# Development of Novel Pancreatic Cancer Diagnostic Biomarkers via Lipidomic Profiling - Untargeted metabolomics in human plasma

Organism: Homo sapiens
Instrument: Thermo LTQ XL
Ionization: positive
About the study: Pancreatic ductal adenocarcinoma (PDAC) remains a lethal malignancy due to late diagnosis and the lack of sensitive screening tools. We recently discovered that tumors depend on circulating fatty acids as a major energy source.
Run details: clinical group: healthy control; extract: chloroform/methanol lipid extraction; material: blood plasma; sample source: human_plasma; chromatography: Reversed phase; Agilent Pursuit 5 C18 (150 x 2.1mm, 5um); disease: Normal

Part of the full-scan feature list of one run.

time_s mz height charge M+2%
796 369.350 3.2e5 - -
796 260.192 2.0e5 - -
797 282.174 2.0e5 - -
802 695.571 2.4e5 - -
803 690.616 2.4e5 - -
819 282.174 1.9e5 - -
830 282.174 2.0e5 - -
834 287.313 2.0e5 - -
843 260.192 2.2e5 - -
849 282.174 2.0e5 - -
855 550.589 3.6e5 - -
857 572.571 2.8e5 - -
863 533.524 9.5e5 1 -
866 157.081 6.9e5 - -
867 157.061 3.4e5 - -
870 195.035 2.2e5 - -
873 410.470 3.0e5 - -
873 115.014 3.9e5 - -
875 195.035 2.1e5 - -
882 195.035 2.0e5 - -
888 282.174 2.4e5 - -
889 195.035 2.1e5 - -
902 666.615 3.0e5 - -
913 157.065 2.7e5 - -
921 369.349 6.8e5 1 -
924 157.065 2.7e5 - -
931 195.035 2.0e5 - -
949 671.571 4.2e5 - -
953 281.171 1.7e6 - -
953 195.035 2.1e5 - -
956 282.174 2.2e5 - -
959 309.202 2.1e5 - -
960 185.092 1.2e6 - -
961 143.045 8.0e5 - -
961 353.264 1.9e5 - -
962 157.061 3.7e5 - -
962 100.998 3.0e5 - -
962 226.950 5.7e5 - -
992 260.192 2.1e5 - -
996 282.174 2.0e5 - -
